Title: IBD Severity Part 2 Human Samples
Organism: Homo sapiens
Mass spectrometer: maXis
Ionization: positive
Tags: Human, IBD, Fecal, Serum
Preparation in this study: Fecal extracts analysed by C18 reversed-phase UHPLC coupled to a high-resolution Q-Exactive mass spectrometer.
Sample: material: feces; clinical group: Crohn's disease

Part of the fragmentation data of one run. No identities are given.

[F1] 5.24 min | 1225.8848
strong (>30%): 373.274 817.583 818.585
medium (5-30%): 355.262 374.277 799.571 800.574 819.587
weak (<5%): 356.267 391.283

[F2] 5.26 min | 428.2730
strong (>30%): 355.263 356.268
medium (5-30%): 337.250 373.274
weak (<5%): 135.118 159.119 227.182 316.158 357.266 374.284

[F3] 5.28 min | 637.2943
strong (>30%): 301.154 429.162 637.288
medium (5-30%): 288.148 302.159 303.132 329.148 430.165 431.177 516.230

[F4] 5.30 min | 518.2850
strong (>30%): 395.226 413.236 431.245 432.248 449.257
medium (5-30%): 148.059 414.243 450.262 451.263 467.269

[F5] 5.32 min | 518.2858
strong (>30%): 413.236 431.248 449.257
medium (5-30%): 395.227 396.230 414.237 432.253 433.254 450.260 477.253

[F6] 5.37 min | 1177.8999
strong (>30%): 357.279 375.289
medium (5-30%): 358.282 376.292 749.572
weak (<5%): 339.269 359.286 750.573 767.585 785.593

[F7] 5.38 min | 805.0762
strong (>30%): 357.279 415.281
medium (5-30%): 358.282 410.327 416.285 787.522
weak (<5%): 373.273 433.291 769.507 788.525

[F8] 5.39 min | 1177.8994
strong (>30%): 357.279 375.288
medium (5-30%): 358.282 376.293
weak (<5%): 339.268 359.284 749.572 750.578 767.580

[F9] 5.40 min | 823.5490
strong (>30%): 357.279 431.246 449.258 467.267 823.538
medium (5-30%): 413.234 432.250 450.261 468.271 805.535

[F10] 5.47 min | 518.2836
strong (>30%): 447.240 465.254
medium (5-30%): 429.231 430.235 431.245 448.248 449.256 463.285 466.254 467.270

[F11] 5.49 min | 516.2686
strong (>30%): 447.242 465.253
medium (5-30%): 429.231 430.230 448.246 449.267 466.256 467.265
weak (<5%): 431.239 463.285

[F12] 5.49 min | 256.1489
strong (>30%): 159.115 197.109 206.114 215.119 224.124 233.130
medium (5-30%): 145.101 169.070 188.098 196.110

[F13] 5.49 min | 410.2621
strong (>30%): 159.113 213.160 337.254 338.255 355.261 356.266 373.273 391.281
medium (5-30%): 199.148 271.237

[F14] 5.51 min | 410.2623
strong (>30%): 355.264 391.285
medium (5-30%): 121.099 133.100 135.118 159.117 247.171 337.250 353.255 356.270

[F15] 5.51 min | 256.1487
strong (>30%): 147.117 159.116 197.109 206.113 215.118 224.124 233.130
medium (5-30%): 145.101 181.086 205.107

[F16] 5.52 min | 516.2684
strong (>30%): 447.242 465.251 466.256
medium (5-30%): 429.230 430.239 448.247 467.257
weak (<5%): 144.103 383.328 513.316

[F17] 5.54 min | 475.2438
strong (>30%): 447.247 465.251
medium (5-30%): 125.097 145.102 151.112 414.272 429.230 430.233 448.243 466.251

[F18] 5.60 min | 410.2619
strong (>30%): 337.252 355.263 373.274
medium (5-30%): 159.117 247.168 319.245 338.255 356.268 357.274 374.277

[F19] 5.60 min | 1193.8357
strong (>30%): 413.266 803.544
medium (5-30%): 414.269 415.280 608.403 608.907 800.533 801.034 804.546 805.554

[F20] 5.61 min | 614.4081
strong (>30%): 355.262 373.272 413.264
medium (5-30%): 225.146 356.265 391.288 401.250 410.762 447.240 465.250

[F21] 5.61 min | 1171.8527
strong (>30%): 391.285
medium (5-30%): 355.262 373.275 374.278 392.288 781.563 782.567
weak (<5%): 357.282 393.298 783.578

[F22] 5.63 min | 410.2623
strong (>30%): 337.252 355.264 356.266 373.272
medium (5-30%): 319.244 338.258 357.278 374.278 392.247 392.743

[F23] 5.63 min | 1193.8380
strong (>30%): 413.266 415.282 803.542
medium (5-30%): 414.270 804.549 805.559 806.564
weak (<5%): 416.284 431.279 801.034

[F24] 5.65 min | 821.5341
strong (>30%): 429.233 447.244 465.250 819.513 821.523
medium (5-30%): 373.270 399.324 435.246 448.246 466.258

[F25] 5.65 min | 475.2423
strong (>30%): 429.229 447.241 448.244 465.252
medium (5-30%): 413.241 413.261 430.232 431.243 436.246 466.258

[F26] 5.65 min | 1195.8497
strong (>30%): 413.266 414.269
medium (5-30%): 415.277 416.288 803.541 804.544 805.548
weak (<5%): 413.213 605.409 806.567

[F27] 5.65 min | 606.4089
strong (>30%): 355.261 373.272 401.251 410.258 410.758
medium (5-30%): 337.254 357.277 374.282 401.761 411.264

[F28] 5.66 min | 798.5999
strong (>30%): 413.267
medium (5-30%): 373.274 391.284 414.270 605.397 605.898
weak (<5%): 355.261 392.289 410.257 431.278

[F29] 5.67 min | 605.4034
strong (>30%): 355.263 373.275 401.251 410.259 410.758 605.397
medium (5-30%): 309.258 392.244 401.754 411.260

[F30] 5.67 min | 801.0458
strong (>30%): 413.267
medium (5-30%): 391.285 414.270 605.396 605.899
weak (<5%): 392.287 408.310 415.273 431.278 606.399

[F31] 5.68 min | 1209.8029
strong (>30%): 819.511 820.512
medium (5-30%): 821.516 825.523 826.533 837.523 838.519 1209.795
weak (<5%): 413.259 822.521

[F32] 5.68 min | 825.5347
strong (>30%): 373.278 435.248
medium (5-30%): 355.264 356.266 374.276 391.286 413.265 436.248 805.526 821.528

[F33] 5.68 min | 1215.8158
strong (>30%): 825.529 826.530
medium (5-30%): 413.270 435.249 819.510 820.516 821.521 822.516 823.494 827.526

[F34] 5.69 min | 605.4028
strong (>30%): 373.274 401.250 410.257 410.759 605.399
medium (5-30%): 355.262 392.752 401.752 411.261 419.766

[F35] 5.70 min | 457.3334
strong (>30%): 413.267 414.270
medium (5-30%): 415.270 457.330
weak (<5%): 309.257 399.226 429.231 431.273 438.246 447.249

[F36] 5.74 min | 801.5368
strong (>30%): 411.250
medium (5-30%): 412.254 413.265 414.270
weak (<5%): 415.274

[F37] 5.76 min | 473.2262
strong (>30%): 427.215 445.227 471.309
medium (5-30%): 304.266 411.251 428.218 429.231 434.243 446.229 463.236

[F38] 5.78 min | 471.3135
strong (>30%): 427.220 445.223 471.308
medium (5-30%): 411.248 428.220 429.235 433.229 446.226 448.259 463.240

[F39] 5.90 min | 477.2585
strong (>30%): 431.247 449.257
medium (5-30%): 395.228 413.237 414.235 432.249 450.260 451.262 467.271 468.272

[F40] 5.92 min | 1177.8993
strong (>30%): 357.279 375.289
medium (5-30%): 358.282 376.292 393.301 785.592 786.594
weak (<5%): 359.285 749.573 787.599

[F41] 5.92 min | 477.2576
strong (>30%): 413.236 431.247 449.258
medium (5-30%): 395.225 414.240 432.249 450.259 467.266
weak (<5%): 396.230 451.265

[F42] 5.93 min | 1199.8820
strong (>30%): 415.282
medium (5-30%): 357.279 416.285 433.292 434.297 611.426 807.575 808.579
weak (<5%): 417.291 809.588

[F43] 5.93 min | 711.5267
strong (>30%): 357.279 358.282
medium (5-30%): 275.200 319.227 339.266
weak (<5%): 175.146 229.196 261.186 320.231 359.287

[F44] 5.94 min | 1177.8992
strong (>30%): 357.279 375.290
medium (5-30%): 358.282 376.293 393.300 785.591 786.599
weak (<5%): 359.285 749.572 787.606

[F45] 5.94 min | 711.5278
strong (>30%): 357.278
medium (5-30%): 301.216 319.226 339.268 358.284
weak (<5%): 149.133 189.165 221.152 273.220 320.230

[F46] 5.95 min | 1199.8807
strong (>30%): 415.282 807.574
medium (5-30%): 357.275 416.286 433.291 434.295 808.572 809.578
weak (<5%): 611.438 881.493

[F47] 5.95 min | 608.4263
strong (>30%): 357.279 449.256
medium (5-30%): 275.198 358.281 415.287 432.245 450.265 579.217
weak (<5%): 451.235 528.200

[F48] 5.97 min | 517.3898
strong (>30%): 431.247 449.256 517.385
medium (5-30%): 184.074 432.250 450.263 467.269 487.374 514.320 515.372

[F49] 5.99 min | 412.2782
strong (>30%): 357.278
medium (5-30%): 201.165 215.179 243.211 247.169 275.201 358.282
weak (<5%): 147.120 187.149 359.288

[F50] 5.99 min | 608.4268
strong (>30%): 357.279
medium (5-30%): 339.269 358.283 403.269 412.274 421.275 449.258
weak (<5%): 421.778 431.243 467.267

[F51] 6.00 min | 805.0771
strong (>30%): 415.282
medium (5-30%): 413.266 414.269 416.285 433.293 608.420 608.923 609.422
weak (<5%): 357.279 434.295

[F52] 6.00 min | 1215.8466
strong (>30%): 823.541 824.543
medium (5-30%): 821.522 822.523 825.546 827.534 829.560
weak (<5%): 357.279 824.047 830.562

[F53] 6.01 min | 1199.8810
strong (>30%): 413.266 415.281 807.575 808.579
medium (5-30%): 414.270 416.287 433.291 805.558 806.568 809.583

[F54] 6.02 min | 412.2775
strong (>30%): 355.262 357.279
medium (5-30%): 135.118 147.117 195.138 247.168 337.251 356.267 358.282 373.275

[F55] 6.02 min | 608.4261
strong (>30%): 357.280 358.282 410.258
medium (5-30%): 355.263 373.273 410.760 411.264 411.766 429.234 447.243

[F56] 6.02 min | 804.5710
strong (>30%): 413.267 415.281
medium (5-30%): 414.269 416.284
weak (<5%): 357.279 433.293 607.412 607.914 608.418 608.918

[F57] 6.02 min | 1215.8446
strong (>30%): 821.525 822.528 823.538 824.539
medium (5-30%): 820.508 825.537 826.527 827.540 828.551 829.557

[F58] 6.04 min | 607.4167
strong (>30%): 355.265 357.279 373.274 410.256 447.241
medium (5-30%): 337.253 356.266 358.279 410.758 411.264

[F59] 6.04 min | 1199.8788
strong (>30%): 413.267 414.271 415.279 807.569 808.579
medium (5-30%): 416.286 433.288 805.554 806.561 809.571

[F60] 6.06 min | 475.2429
strong (>30%): 429.233 447.241 448.247
medium (5-30%): 306.278 411.231 430.234 431.254 432.245 449.260 473.328

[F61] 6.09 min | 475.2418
strong (>30%): 306.280 447.244 473.322
medium (5-30%): 307.284 429.231 431.245 448.243 449.251 472.313
weak (<5%): 465.261

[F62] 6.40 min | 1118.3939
strong (>30%): 644.010
medium (5-30%): 497.355 498.359 645.014
weak (<5%): 499.369 990.019

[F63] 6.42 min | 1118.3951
strong (>30%): 644.010
medium (5-30%): 497.359 498.358 645.013
weak (<5%): 646.013

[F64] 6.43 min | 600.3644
strong (>30%): 577.344 578.345 595.350
medium (5-30%): 126.026 326.140 448.863 516.309 559.339 596.356 597.330

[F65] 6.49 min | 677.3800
strong (>30%): 677.373
medium (5-30%): 353.263 383.162 515.318
weak (<5%): 349.159 538.769 649.680

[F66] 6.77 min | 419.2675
strong (>30%): 355.261
medium (5-30%): 147.117 259.173 337.249 356.268 373.274 411.232
weak (<5%): 245.157 357.280 393.216

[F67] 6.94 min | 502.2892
strong (>30%): 415.252 433.262 451.273 452.277
medium (5-30%): 397.244 398.244 416.252 417.257 434.267 435.265

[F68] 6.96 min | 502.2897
strong (>30%): 415.252 433.262 451.273 452.275
medium (5-30%): 397.241 398.241 416.260 434.266 499.381 500.379

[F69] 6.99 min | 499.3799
strong (>30%): 124.040 415.253 433.262 451.273 499.374
medium (5-30%): 397.243 398.245 416.259 434.266 497.370

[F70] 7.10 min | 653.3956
strong (>30%): 653.387
medium (5-30%): 89.061 184.123 323.143 357.276 609.375

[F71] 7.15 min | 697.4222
strong (>30%): 661.468 697.414
medium (5-30%): 323.254 339.220 345.239 357.230 375.244 639.492 662.472 694.477

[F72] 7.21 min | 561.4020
strong (>30%): 561.396
weak (<5%): 255.036 313.217 362.239 373.251 409.270 517.125 554.302 559.359

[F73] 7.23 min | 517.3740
strong (>30%): 517.370
medium (5-30%): 131.005 473.181
weak (<5%): 251.028 252.035 515.326

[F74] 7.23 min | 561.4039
strong (>30%): 107.086 395.213 545.400 559.370

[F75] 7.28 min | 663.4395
strong (>30%): 209.080 293.076 605.424

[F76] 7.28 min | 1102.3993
strong (>30%): 644.010
medium (5-30%): 481.366 645.013
weak (<5%): 188.941 482.363

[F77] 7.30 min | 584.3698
strong (>30%): 561.348 562.348 579.358
medium (5-30%): 543.339 544.328 580.359
weak (<5%): 317.208 561.772 563.348 581.365

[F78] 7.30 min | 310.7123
strong (>30%): 231.158 240.163
medium (5-30%): 95.084 97.991 107.086 121.102 135.116 163.148 189.161 249.169

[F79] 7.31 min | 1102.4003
strong (>30%): 481.366 644.009
medium (5-30%): 482.375 645.016
weak (<5%): 482.335 484.364 646.024

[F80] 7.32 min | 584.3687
strong (>30%): 561.347 579.357
medium (5-30%): 543.330 558.019 562.351 563.357 580.354
weak (<5%): 481.372 544.331 545.364

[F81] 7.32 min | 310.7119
strong (>30%): 231.158 240.163 249.167
medium (5-30%): 95.084 97.990 109.103 119.084 175.144 220.149 222.154

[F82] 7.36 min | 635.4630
strong (>30%): 337.202 355.215 373.225
medium (5-30%): 321.244 338.216 343.229 356.217 357.220 374.223
weak (<5%): 633.419

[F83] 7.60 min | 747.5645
strong (>30%): 355.261 357.277
medium (5-30%): 201.166 261.186 337.256 356.266 358.284 373.276 374.276 711.543

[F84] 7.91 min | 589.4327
strong (>30%): 589.427
medium (5-30%): 123.039
weak (<5%): 333.239 419.155 586.371

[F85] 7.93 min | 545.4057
strong (>30%): 545.401

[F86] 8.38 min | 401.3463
strong (>30%): 137.059
medium (5-30%): 109.061 123.040 138.063 145.106 163.072 177.094 191.107 237.108

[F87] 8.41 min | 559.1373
strong (>30%): 226.948 301.211 354.851 557.372

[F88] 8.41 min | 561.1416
strong (>30%): 559.131
medium (5-30%): 441.342 559.416
weak (<5%): 340.915 501.367

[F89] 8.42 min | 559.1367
strong (>30%): 223.059 227.042 261.189 301.066 301.215 357.069 358.070 557.346

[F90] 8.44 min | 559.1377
strong (>30%): 559.132
weak (<5%): 223.064 226.042 227.036 227.104 282.052 300.074 301.068 355.069 357.072

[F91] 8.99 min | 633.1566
strong (>30%): 633.150
medium (5-30%): 357.071
weak (<5%): 184.888 207.099 223.063 286.003 299.057 302.804

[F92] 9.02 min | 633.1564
strong (>30%): 633.150
weak (<5%): 184.886 223.065 224.067 225.045 300.063 301.057 355.069 357.067 361.029

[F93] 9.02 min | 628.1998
strong (>30%): 223.064 285.007 299.062 355.071 356.069 371.104
medium (5-30%): 73.046 341.020 357.065 359.031

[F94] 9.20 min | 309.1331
strong (>30%): 69.070 86.062 93.072 97.100 100.078 107.085 114.088 184.889 198.190 249.108

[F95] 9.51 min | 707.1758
strong (>30%): 707.170
weak (<5%): 91.056 223.059 299.062 355.070 356.063 357.067 358.069 360.030 374.098

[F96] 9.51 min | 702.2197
strong (>30%): 223.064 299.065 355.071 359.030
medium (5-30%): 285.009 341.015 356.070 357.070 371.104 429.089

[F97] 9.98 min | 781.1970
strong (>30%): 781.187
medium (5-30%): 355.069 356.071 357.067 372.099
weak (<5%): 223.064 299.061 373.099 430.091 431.087

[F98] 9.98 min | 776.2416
strong (>30%): 299.061 355.070 356.070 371.101 429.086
medium (5-30%): 223.063 357.069 359.029 372.100 445.123

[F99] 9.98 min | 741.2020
strong (>30%): 149.046 281.048 299.063 300.064 359.029
medium (5-30%): 167.057 221.085 239.095 285.011 355.069

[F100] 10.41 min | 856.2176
strong (>30%): 355.070 356.072 357.067 371.101 856.206
medium (5-30%): 223.063 372.102 373.101 430.088 431.087
